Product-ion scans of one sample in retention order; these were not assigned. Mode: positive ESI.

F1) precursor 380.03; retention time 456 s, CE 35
strong (>30%): 311.22 311.97
medium (5-30%): 310.15

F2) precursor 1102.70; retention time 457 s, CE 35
strong (>30%): 665.22 666.24 1084.57
medium (5-30%): 339.24 485.18 486.15 607.13 608.28 632.33 647.15 648.31 892.41 893.41 971.31 1044.39
weak (<5%): 391.34 504.24 505.23 514.20 598.97 834.31 989.22

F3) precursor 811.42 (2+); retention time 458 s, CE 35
strong (>30%): 679.76 680.43 736.26 736.99
medium (5-30%): 308.18 666.12 666.96 722.67 723.44 727.72 788.05 788.86 793.16 994.40 1065.41 1066.49 1164.47 1165.46 1166.54 1221.44 1222.50
weak (<5%): 728.55

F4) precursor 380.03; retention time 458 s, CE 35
strong (>30%): 311.17 312.01
medium (5-30%): 309.99

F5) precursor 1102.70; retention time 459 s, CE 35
strong (>30%): 665.22 666.24 1044.27 1084.63
medium (5-30%): 339.16 485.24 486.24 487.19 608.13 647.22 648.32 746.28 892.59 989.52
weak (<5%): 504.10 505.21 536.35 599.46 607.06 633.31 893.50 971.43

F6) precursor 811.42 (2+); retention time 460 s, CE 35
strong (>30%): 679.73 680.46 736.55
medium (5-30%): 666.09 722.69 727.73 737.33 788.13 793.02 1065.38 1066.40 1164.44 1165.49 1166.54 1221.46 1222.48
weak (<5%): 666.94 723.54 728.54 788.86 793.75 994.44

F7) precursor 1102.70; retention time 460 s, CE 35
strong (>30%): 665.25 666.30 1044.44 1084.60
medium (5-30%): 339.23 485.31 486.25 487.26 514.27 607.11 608.34 647.25 648.36 860.26 874.75 892.49 893.36 1083.96
weak (<5%): 599.38 638.55 1043.48 1074.65

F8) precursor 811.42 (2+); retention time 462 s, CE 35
strong (>30%): 680.10 736.29 736.94
medium (5-30%): 666.07 667.02 680.91 722.71 737.84 788.16 793.41 995.39 1065.42 1066.39 1164.45 1165.46 1166.47 1221.43 1222.43
weak (<5%): 723.43 727.66 728.46 1223.52

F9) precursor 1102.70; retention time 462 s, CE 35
strong (>30%): 648.33 665.22 666.29 1044.37 1084.65
medium (5-30%): 485.20 486.19 487.26 514.24 607.14 608.31 647.30 713.53 860.48 874.61 892.40 971.44
weak (<5%): 339.22 357.29 391.33 632.29 989.57

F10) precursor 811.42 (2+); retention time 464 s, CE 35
strong (>30%): 680.05 736.54
medium (5-30%): 665.79 666.45 680.98 722.29 723.02 727.71 737.39 787.72 788.48 793.13 793.97 1065.34 1066.43 1164.42 1165.47 1221.44 1222.48
weak (<5%): 308.24 994.36 1166.62

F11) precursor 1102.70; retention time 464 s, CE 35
strong (>30%): 647.25 648.27 665.18 666.19 1044.34 1084.53
medium (5-30%): 339.16 485.27 486.26 487.15 599.28 607.43 608.34 834.95 892.40 893.25 971.33 989.23 1043.15 1074.18
weak (<5%): 392.19 875.19

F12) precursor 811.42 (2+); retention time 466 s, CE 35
strong (>30%): 666.10 679.82 680.49 736.25 736.94
medium (5-30%): 667.02 722.63 723.45 727.76 728.52 788.19 788.95 793.50 994.46 1065.41 1066.38 1164.44 1165.50 1166.45 1221.52 1222.53
weak (<5%): 995.44

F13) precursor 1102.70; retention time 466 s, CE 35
strong (>30%): 665.20 666.32 1044.36 1084.46
medium (5-30%): 339.16 357.25 485.22 486.25 487.23 504.21 515.31 607.29 608.32 647.24 648.31 892.28 893.28 971.48 989.40 1043.69
weak (<5%): 392.32 859.77

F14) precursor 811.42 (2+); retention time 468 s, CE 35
strong (>30%): 679.73 680.42 736.67 737.44
medium (5-30%): 666.05 666.91 681.45 723.01 727.88 788.07 793.57 1065.34 1066.40 1164.49 1165.50 1221.45 1222.51
weak (<5%): 722.40 788.82 994.43 995.46 1166.44

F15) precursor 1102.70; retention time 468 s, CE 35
strong (>30%): 665.28 666.31 1084.47
medium (5-30%): 485.42 486.20 487.28 599.29 607.34 608.33 633.23 647.21 648.35 746.27 834.47 892.39 893.29 971.58 989.43 1044.46
weak (<5%): 339.27 505.27 1043.59

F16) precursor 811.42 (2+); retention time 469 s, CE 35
strong (>30%): 679.76 680.43 736.56
medium (5-30%): 666.07 722.64 727.69 737.41 788.09 793.61 994.39 1065.39 1066.46 1164.47 1165.49 1221.46 1222.48
weak (<5%): 666.91 681.39 788.90 792.87 995.40 1166.49

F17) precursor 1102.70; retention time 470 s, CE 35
strong (>30%): 665.27 666.32 1044.39
medium (5-30%): 339.28 391.16 485.46 486.33 504.15 608.37 647.18 648.22 874.28 892.56 893.37 971.49 1084.00 1084.72
weak (<5%): 487.22 505.25 599.47 607.17 1074.43

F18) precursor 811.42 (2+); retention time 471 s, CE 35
strong (>30%): 680.14 736.64 737.40
medium (5-30%): 665.75 666.43 680.97 722.86 723.51 727.64 728.57 788.60 793.35 1065.32 1066.36 1164.44 1165.46 1166.48 1221.42 1222.41
weak (<5%): 722.24 787.88 995.34

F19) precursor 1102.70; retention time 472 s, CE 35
strong (>30%): 665.22 666.32 1044.48 1084.56
medium (5-30%): 339.07 372.44 485.35 486.30 487.24 505.26 607.24 608.23 647.28 648.27 892.46 893.41 989.45 1043.73
weak (<5%): 504.12 537.28 632.14 860.41

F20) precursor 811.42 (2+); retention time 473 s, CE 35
strong (>30%): 680.11 736.69
medium (5-30%): 666.04 666.90 680.99 722.71 737.42 788.18 789.04 793.61 1065.38 1066.38 1164.45 1165.42 1166.38 1221.48 1222.54
weak (<5%): 308.24 727.66 1223.49

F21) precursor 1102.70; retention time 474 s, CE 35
strong (>30%): 648.37 665.24 666.37 1044.35 1084.58
medium (5-30%): 339.12 392.32 485.26 486.30 487.27 504.19 607.17 608.25 647.24 745.50 835.35 893.31 971.46 989.40 1074.32
weak (<5%): 505.24 874.43

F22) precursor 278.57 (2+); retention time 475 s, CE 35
strong (>30%): 130.07 247.09 270.05 298.02
medium (5-30%): 84.08 241.08 255.53 427.04
weak (<5%): 352.01 409.12 492.92

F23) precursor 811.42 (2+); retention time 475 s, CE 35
strong (>30%): 679.78 680.45 736.23 736.99
medium (5-30%): 308.19 666.16 666.87 722.66 723.56 728.08 788.11 788.94 793.08 793.82 1065.39 1066.45 1164.44 1165.42 1166.48 1221.60 1222.56 1223.50

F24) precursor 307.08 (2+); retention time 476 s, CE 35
strong (>30%): 130.09 242.71 269.58 275.61 298.58 355.11 484.09
medium (5-30%): 288.92 381.06 409.18 538.09
weak (<5%): 179.15 195.02 299.19

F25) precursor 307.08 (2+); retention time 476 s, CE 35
strong (>30%): 130.10 242.73 269.52 275.57 298.51 355.07 484.09
medium (5-30%): 381.06 409.12 538.08
weak (<5%): 260.75 299.19 466.05

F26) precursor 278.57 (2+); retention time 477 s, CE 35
strong (>30%): 130.09 247.11 270.06 298.02 427.06
medium (5-30%): 84.15 214.09 241.21 255.64
weak (<5%): 270.72 352.13 481.08 492.99

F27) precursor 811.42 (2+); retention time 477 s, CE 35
strong (>30%): 680.14 736.65
medium (5-30%): 666.20 666.95 680.93 722.59 723.46 727.92 737.50 787.86 788.51 793.60 1065.40 1066.46 1164.43 1165.42 1221.49 1222.55
weak (<5%): 994.34 1166.53 1223.60 1359.59

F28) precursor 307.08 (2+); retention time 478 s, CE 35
strong (>30%): 130.11 269.58 275.67 298.57 355.07 484.08
medium (5-30%): 242.59 381.08 409.07 538.01
weak (<5%): 260.62 299.24 356.03

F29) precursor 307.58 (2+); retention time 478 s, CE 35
strong (>30%): 130.08 242.71 269.67 275.68 298.58 355.02 484.03
medium (5-30%): 356.08 380.93 409.07 485.11 538.00
weak (<5%): 131.10 179.10

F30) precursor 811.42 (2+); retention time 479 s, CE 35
strong (>30%): 680.07 736.59
medium (5-30%): 665.80 666.48 680.98 722.34 723.04 727.71 737.47 788.18 1065.40 1066.38 1164.46 1165.44 1221.49 1222.56
weak (<5%): 788.92 793.25 793.90 994.38 1166.43 1223.49

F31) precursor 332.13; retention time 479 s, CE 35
strong (>30%): 314.12
medium (5-30%): 152.14 170.10
weak (<5%): 108.16

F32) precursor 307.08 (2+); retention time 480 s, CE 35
strong (>30%): 130.05 242.82 269.59 275.63 298.59 355.09 484.09
medium (5-30%): 381.07 409.06 538.10
weak (<5%): 231.10 299.22

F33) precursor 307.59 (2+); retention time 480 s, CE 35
strong (>30%): 130.11 242.71 275.70 298.65 355.04 484.04
medium (5-30%): 131.18 269.60 270.20 356.10 380.98 409.13 485.13 538.06
weak (<5%): 179.16 260.92 466.13

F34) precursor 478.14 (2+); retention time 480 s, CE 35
strong (>30%): 307.12 613.06
weak (<5%): 324.65 355.11

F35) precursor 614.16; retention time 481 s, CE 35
strong (>30%): 355.14 484.07
medium (5-30%): 356.12 409.14 466.13 485.12 595.07
weak (<5%): 538.12 596.19

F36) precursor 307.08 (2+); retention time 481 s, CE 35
strong (>30%): 130.08 269.65 275.58 298.56 355.09 484.08
medium (5-30%): 242.59 243.21 380.99 409.12 538.12
weak (<5%): 299.20 356.08 466.14

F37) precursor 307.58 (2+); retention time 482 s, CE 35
strong (>30%): 130.17 242.72 269.71 275.67 298.52 355.11 484.11
medium (5-30%): 131.17 179.04 299.15 356.20 381.05 409.09 485.13 538.03
weak (<5%): 280.14 466.12 539.14

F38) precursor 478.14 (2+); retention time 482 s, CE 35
strong (>30%): 307.21 613.07
weak (<5%): 288.81 324.72

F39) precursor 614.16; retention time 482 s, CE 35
strong (>30%): 355.12 484.08
medium (5-30%): 356.11 409.08 466.11 485.10 595.04
weak (<5%): 538.10 596.14

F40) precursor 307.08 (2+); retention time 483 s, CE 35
strong (>30%): 130.06 242.71 269.58 275.66 298.57 355.08 484.12
medium (5-30%): 381.02 409.12 538.07
weak (<5%): 260.63 299.20 466.12

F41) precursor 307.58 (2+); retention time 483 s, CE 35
strong (>30%): 130.15 242.73 269.65 275.68 298.68 355.03 484.08
medium (5-30%): 131.16 179.17 356.05 381.03 409.07 485.20 538.13
weak (<5%): 162.11 232.91 244.06 280.07 289.51 357.07

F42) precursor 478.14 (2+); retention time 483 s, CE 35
strong (>30%): 307.10 613.15
medium (5-30%): 342.92
weak (<5%): 484.03

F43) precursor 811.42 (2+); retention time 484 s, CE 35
strong (>30%): 679.74 680.48 736.55
medium (5-30%): 666.02 722.36 722.99 728.04 737.40 788.09 793.54 1065.41 1066.45 1164.45 1165.46 1221.53 1222.48
weak (<5%): 308.15 666.86 792.68 994.35 1166.53 1223.43

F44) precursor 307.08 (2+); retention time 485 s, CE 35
strong (>30%): 130.18 242.67 269.63 275.61 298.64 355.08 484.04
medium (5-30%): 380.88 409.08 538.09
weak (<5%): 179.03 260.82 356.18

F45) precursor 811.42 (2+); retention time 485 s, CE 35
strong (>30%): 680.12 736.62
medium (5-30%): 665.82 666.49 680.96 722.68 737.45 788.44 792.97 793.86 1065.35 1066.42 1164.40 1165.41 1166.52 1221.53 1222.48
weak (<5%): 723.41 728.33 787.71 994.38 995.49

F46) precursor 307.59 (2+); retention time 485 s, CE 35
strong (>30%): 130.09 269.69 275.69 298.66 355.07 484.06
medium (5-30%): 131.15 162.15 179.17 242.75 244.03 280.09 356.11 381.08 409.06 485.01 538.09
weak (<5%): 233.08 260.82 290.23 466.00

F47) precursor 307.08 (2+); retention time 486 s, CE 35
strong (>30%): 130.14 269.62 275.54 298.54 355.13 484.07
medium (5-30%): 242.70 380.94 409.03 538.06
weak (<5%): 276.22 299.22 356.04

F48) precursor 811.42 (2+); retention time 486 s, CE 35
strong (>30%): 666.05 679.74 680.47 736.31 737.01 1164.52
medium (5-30%): 667.00 722.66 723.49 727.38 728.03 788.14 793.13 794.05 994.37 1065.44 1066.44 1165.49 1166.40 1221.44 1222.43
weak (<5%): 308.23

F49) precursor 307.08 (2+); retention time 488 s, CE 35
strong (>30%): 130.17 269.58 275.60 298.56 355.07 484.04
medium (5-30%): 242.70 381.08 409.03 538.04
weak (<5%): 231.06 246.80 260.87 288.97 356.04

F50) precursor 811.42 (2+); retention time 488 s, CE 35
strong (>30%): 680.04 736.28 736.93
medium (5-30%): 666.10 666.89 680.91 722.63 723.50 728.02 737.84 788.10 789.04 793.12 793.99 1065.40 1066.40 1164.46 1165.49 1166.51 1221.47 1222.49
weak (<5%): 994.41

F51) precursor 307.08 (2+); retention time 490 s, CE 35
strong (>30%): 130.12 269.58 275.65 298.57 355.05 484.11
medium (5-30%): 242.73 381.05 409.08 538.13
weak (<5%): 231.14 289.04

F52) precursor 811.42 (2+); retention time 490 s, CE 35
strong (>30%): 679.74 680.41 736.27 736.94
medium (5-30%): 666.02 666.92 671.43 722.65 723.47 728.00 737.96 787.80 788.60 793.58 994.35 1065.41 1066.37 1164.43 1165.44 1166.55 1221.47 1222.51

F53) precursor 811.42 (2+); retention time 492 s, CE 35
strong (>30%): 666.08 680.01 736.23 736.95
medium (5-30%): 666.97 680.83 722.64 723.44 728.09 788.07 788.82 793.58 994.41 1065.42 1066.49 1164.47 1165.49 1166.43 1221.43 1222.45
weak (<5%): 308.26 995.37

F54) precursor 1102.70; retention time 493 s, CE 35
strong (>30%): 665.22 666.33 1084.49
medium (5-30%): 339.15 485.30 486.30 487.24 536.24 607.25 608.43 647.19 648.18 892.59 893.39 971.41 1043.80 1044.50
weak (<5%): 633.32 835.16 874.38 989.39 1074.14

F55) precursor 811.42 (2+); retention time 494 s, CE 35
strong (>30%): 680.05 736.56
medium (5-30%): 665.78 666.54 680.99 722.30 723.00 727.64 737.42 788.06 793.56 1065.46 1066.44 1164.46 1165.44 1166.46 1221.45 1222.50
weak (<5%): 308.15 788.82 994.36 995.40

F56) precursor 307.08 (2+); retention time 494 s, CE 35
strong (>30%): 130.12 269.63 275.66 298.55 355.07 484.02
medium (5-30%): 242.59 243.22 289.05 299.17 381.09 409.15 466.05 538.15
weak (<5%): 179.20 260.76 356.09

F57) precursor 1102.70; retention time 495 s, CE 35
strong (>30%): 648.35 665.19 666.20 1044.39 1084.54
medium (5-30%): 339.18 422.49 485.27 486.24 505.45 536.17 607.23 608.23 647.23 971.30 989.50
weak (<5%): 340.26 373.17 487.26 504.29 745.00 874.78

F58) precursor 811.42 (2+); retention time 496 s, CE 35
strong (>30%): 680.11 736.57
medium (5-30%): 666.12 666.94 680.95 722.26 722.99 727.69 737.42 788.10 793.13 793.96 1065.36 1066.44 1164.43 1165.45 1221.49 1222.48
weak (<5%): 308.15 994.39 995.45 1166.49

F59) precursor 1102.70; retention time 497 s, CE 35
strong (>30%): 665.26 666.30 1044.38
medium (5-30%): 339.26 485.27 486.17 505.30 598.34 607.22 608.28 647.25 648.28 746.46 892.26 893.03 971.50 1084.41
weak (<5%): 392.17 504.20 891.38 893.63 1083.30

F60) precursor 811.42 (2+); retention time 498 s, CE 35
strong (>30%): 679.77 680.43 736.53
medium (5-30%): 666.06 666.88 722.29 722.95 727.66 737.39 787.82 788.56 793.00 1065.41 1066.40 1164.40 1165.45 1221.44 1222.49
weak (<5%): 308.22 793.95 994.34 1166.52

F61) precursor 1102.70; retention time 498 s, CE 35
strong (>30%): 665.24 666.24 1084.49
medium (5-30%): 339.20 485.28 486.29 487.32 607.28 608.36 647.28 648.31 835.15 892.50 893.26 971.46 1043.36 1044.42
weak (<5%): 311.17 373.22 631.99 745.67

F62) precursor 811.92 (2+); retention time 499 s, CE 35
strong (>30%): 680.53 736.92
medium (5-30%): 666.15 667.08 679.83 722.70 723.39 728.15 737.94 788.25 789.00 793.61 1066.46 1164.55 1165.51 1166.54 1222.47
weak (<5%): 995.51 1065.37 1221.61 1223.47

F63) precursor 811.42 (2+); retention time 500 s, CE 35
strong (>30%): 680.08 736.63
medium (5-30%): 666.15 681.00 722.29 722.93 727.64 737.47 788.14 788.94 793.13 1065.39 1066.36 1164.46 1165.44 1221.48 1222.48
weak (<5%): 666.97 794.04 994.35 995.43 1166.45

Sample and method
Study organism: Spinacia oleracea
Instrument: LTQ-FT (Thermo Fisher Scientific)
Sample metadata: cultivar: Wasesaradaakari; tissue: leaf; organism: Spinacia oleracea; treatment: UV cut film
